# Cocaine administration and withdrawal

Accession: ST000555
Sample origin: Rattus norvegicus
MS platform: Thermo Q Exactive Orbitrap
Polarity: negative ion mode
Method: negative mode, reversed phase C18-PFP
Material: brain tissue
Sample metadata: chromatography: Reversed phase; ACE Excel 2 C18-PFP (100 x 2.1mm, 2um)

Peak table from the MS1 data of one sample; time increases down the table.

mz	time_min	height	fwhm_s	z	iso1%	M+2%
319.5	5.76	6.5e3	6	-	-	-
455.4	5.76	5.9e3	5	-	-	-
590.4	5.76	5.9e3	2	-	-	-
411.5	5.76	5.7e3	8	-	-	-
172.3	5.76	5.5e3	3	-	-	-
711.0	5.76	2.6e4	3	-	-	-
617.3	5.76	2.4e4	1	-	-	-
693.5	5.76	1.6e4	3	-	-	-
882.9	5.76	1.3e4	4	-	-	-
676.7	5.76	1.1e4	2	-	-	-
800.0	5.76	9.5e3	6	-	-	-
523.6	5.76	8.8e3	4	-	-	-
615.7	5.76	8.4e3	3	-	-	-
639.7	5.76	6.3e3	3	-	-	-
906.6	5.76	5.7e3	3	-	-	-
496.3	5.77	3.8e4	3	1	41	-
636.2	5.77	2.7e4	6	-	-	-
836.2	5.77	2.2e4	6	-	-	-
816.6	5.77	2.2e4	3	-	-	-
337.4	5.77	1.5e4	3	-	-	-
466.4	5.77	9.0e3	2	-	-	-
729.6	5.77	7.8e3	2	-	-	-
379.6	5.77	7.5e3	5	-	-	-
524.6	5.77	6.6e3	8	-	-	-
682.8	5.78	2.9e4	6	-	-	-
743.5	5.78	2.8e4	6	1	37	-
567.7	5.78	1.4e4	3	-	-	-
357.0	5.78	1.4e4	2	-	-	-
394.3	5.78	1.3e4	3	-	-	-
842.5	5.78	1.1e4	6	-	-	-
828.2	5.78	9.9e3	3	-	-	-
549.9	5.78	9.9e3	2	-	-	-
919.3	5.78	5.8e3	3	-	-	-
365.2	5.78	3.8e4	2	-	-	-
278.3	5.78	3.1e4	2	-	-	-
323.4	5.78	2.5e4	2	-	-	-
859.5	5.78	2.0e4	3	1	53	-
433.3	5.78	1.9e4	2	-	-	-
777.5	5.78	1.4e4	3	-	-	-
550.7	5.78	1.4e4	3	-	-	-
352.4	5.78	1.1e4	3	-	-	-
647.5	5.78	1.0e4	4	-	-	-
585.7	5.78	9.7e3	3	-	-	-
223.1	5.78	6.3e3	6	-	-	-
181.2	5.78	6.1e3	3	-	-	-
798.2	5.78	6.0e3	2	-	-	-
374.5	5.79	4.1e4	3	-	-	-
405.4	5.79	1.8e4	4	-	-	-
929.9	5.79	1.8e4	10	-	-	-
829.6	5.79	1.5e4	7	-	-	-
492.4	5.79	1.1e4	3	-	-	-
736.8	5.79	7.0e3	3	-	-	-
624.0	5.79	6.5e3	2	-	-	-
597.2	5.79	6.4e3	2	-	-	-
110.9	5.79	5.7e3	4	-	-	-
721.8	5.79	5.6e3	4	-	-	-
535.6	5.80	3.7e4	4	1	48	-
417.5	5.80	3.4e4	2	-	-	-
239.2	5.80	2.7e4	3	-	-	-
882.3	5.80	2.5e4	1	1	44	-
796.6	5.80	2.1e4	2	-	-	-
314.5	5.80	1.4e4	3	-	-	-
423.3	5.80	1.0e4	4	-	-	-
271.2	5.80	8.8e3	3	-	-	-
843.2	5.80	8.5e3	6	-	-	-
387.4	5.80	8.0e3	2	-	-	-
295.3	5.80	7.9e3	3	-	-	-
377.3	5.80	7.8e3	6	-	-	-
308.4	5.80	5.6e3	3	-	-	-
916.8	5.80	2.2e4	2	-	-	-
406.3	5.80	2.2e4	2	-	-	-
773.4	5.80	1.3e4	5	-	-	-
534.6	5.80	1.1e4	7	-	-	-
706.4	5.80	1.0e4	4	-	-	-
143.1	5.80	8.3e3	4	-	-	-
641.2	5.80	7.3e3	3	-	-	-
621.5	5.80	6.5e3	5	-	-	-
477.6	5.80	6.4e3	9	-	-	-
378.3	5.80	6.0e3	3	-	-	-
328.2	5.80	5.8e3	3	-	-	-
848.2	5.80	5.5e3	2	-	-	-
435.2	5.81	8.8e3	2	-	-	-
691.7	5.81	7.3e3	6	-	-	-
879.1	5.81	6.7e3	4	-	-	-
440.6	5.81	5.8e3	5	-	-	-
699.2	5.81	5.8e3	2	-	-	-
769.1	5.82	1.8e4	4	1	66	-
929.6	5.82	1.2e4	3	-	-	-
504.6	5.82	1.0e4	2	-	-	-
931.5	5.82	9.2e3	5	-	-	-
681.7	5.82	8.7e3	4	-	-	-
437.4	5.82	8.4e3	5	-	-	-
537.5	5.82	8.0e3	5	-	-	-
610.5	5.82	6.1e3	3	-	-	-
685.7	5.82	2.6e4	5	-	-	-
857.1	5.82	2.3e4	3	-	-	-
361.4	5.82	1.2e4	2	-	-	-
776.6	5.82	9.7e3	2	-	-	-
381.2	5.82	9.0e3	5	-	-	-
183.2	5.82	7.8e3	9	-	-	-
563.5	5.82	7.4e3	4	-	-	-
425.3	5.82	7.0e3	5	-	-	-
556.8	5.82	6.6e3	4	-	-	-
695.1	5.82	5.7e3	3	-	-	-
601.6	5.82	5.6e3	5	-	-	-
382.4	5.83	1.4e4	5	-	-	-
840.3	5.83	1.2e4	4	-	-	-
348.5	5.83	1.1e4	4	-	-	-
665.0	5.83	1.0e4	7	-	-	-
443.3	5.83	8.8e3	6	-	-	-
914.4	5.83	8.6e3	5	-	-	-
828.5	5.83	8.1e3	4	-	-	-
544.4	5.83	7.3e3	3	-	-	-
205.4	5.83	6.2e3	3	-	-	-
349.8	5.84	3.6e4	2	-	-	-
793.4	5.84	3.4e4	14	-	-	-
393.0	5.84	2.8e4	3	-	-	-
773.7	5.84	2.7e4	6	1	55	-
368.8	5.84	2.0e4	1	-	-	-
633.8	5.84	1.7e4	5	-	-	-
730.9	5.84	1.0e4	4	-	-	-
702.9	5.84	9.7e3	4	1	70	-
994.1	5.84	7.4e3	4	-	-	-
854.1	5.84	7.3e3	11	-	-	-
248.3	5.84	6.2e3	2	-	-	-
314.2	5.84	3.1e4	5	-	-	-
370.4	5.84	2.5e4	2	-	-	-
227.3	5.84	2.3e4	4	-	-	-
787.6	5.84	2.2e4	7	-	-	-
326.5	5.84	2.0e4	3	-	-	-
398.9	5.84	1.7e4	7	-	-	-
681.2	5.84	1.3e4	4	-	-	-
629.6	5.84	1.3e4	3	-	-	-
371.2	5.84	1.1e4	4	-	-	-
551.1	5.84	8.6e3	3	-	-	-
413.3	5.84	8.3e3	1	-	-	-
786.7	5.84	8.0e3	3	-	-	-
729.4	5.84	6.7e3	2	-	-	-
705.6	5.84	6.6e3	11	-	-	-
919.9	5.84	6.6e3	3	-	-	-
151.0	5.84	6.2e3	3	-	-	-
615.7	5.84	6.1e3	3	-	-	-
702.1	5.84	5.7e3	3	-	-	-
900.8	5.85	2.4e4	2	-	-	-
353.2	5.85	2.0e4	4	-	-	-
570.0	5.85	2.0e4	2	-	-	-
731.6	5.85	1.8e4	18	-	-	-
566.6	5.85	1.5e4	3	-	-	-
95.0	5.85	1.2e4	5	-	-	-
923.9	5.85	1.2e4	5	-	-	-
441.3	5.85	1.2e4	6	1	41	-
556.2	5.85	9.5e3	3	-	-	-
838.3	5.85	8.4e3	4	-	-	-
807.8	5.85	6.3e3	4	-	-	-
451.7	5.85	6.3e3	2	-	-	-
837.1	5.85	6.0e3	4	-	-	-
539.8	5.85	5.9e3	5	-	-	-
520.5	5.85	5.9e3	2	-	-	-
341.3	5.86	1.5e4	3	-	-	-
892.6	5.86	1.0e4	2	-	-	-
676.4	5.86	9.4e3	3	-	-	-
328.7	5.86	9.1e3	2	-	-	-
187.1	5.86	5.9e3	4	-	-	-
637.1	5.86	3.8e4	6	-	-	-
475.4	5.86	1.9e4	10	-	-	-
840.9	5.86	1.7e4	7	-	-	-
129.0	5.86	1.5e4	10	-	-	-
775.8	5.86	1.3e4	8	-	-	-
400.1	5.86	1.1e4	2	-	-	-
552.7	5.86	1.1e4	5	-	-	-
852.4	5.86	8.4e3	2	-	-	-
470.6	5.86	6.0e3	1	-	-	-
603.0	5.86	5.9e3	3	-	-	-
794.4	5.87	3.0e4	14	-	-	-
915.8	5.87	3.0e4	11	-	-	-
595.4	5.87	2.0e4	1	-	-	-
657.0	5.87	1.7e4	5	-	-	-
878.3	5.87	1.5e4	2	-	-	-
545.5	5.87	8.5e3	2	-	-	-
523.5	5.87	8.0e3	4	-	-	-
468.4	5.87	7.5e3	3	-	-	-
265.3	5.87	6.9e3	4	-	-	-
510.7	5.87	6.4e3	5	-	-	-
521.5	5.87	5.5e3	2	-	-	-
622.8	5.88	1.8e4	2	-	-	-
408.9	5.88	1.8e4	2	-	-	-
623.5	5.88	1.2e4	5	-	-	-
733.5	5.88	9.0e3	4	-	-	-
854.9	5.88	7.4e3	7	-	-	-
667.0	5.88	7.1e3	3	-	-	-
828.1	5.88	6.1e3	7	-	-	-
930.1	5.88	1.2e4	3	-	-	-
893.1	5.88	1.0e4	4	-	-	-
621.0	5.88	6.8e3	6	-	-	-
525.5	5.88	6.5e3	6	-	-	-
608.1	5.89	1.3e4	2	-	-	-
652.8	5.89	1.2e4	4	-	-	-
199.1	5.89	1.0e4	5	-	-	-
620.0	5.89	1.0e4	2	-	-	-
757.4	5.89	9.6e3	2	-	-	-
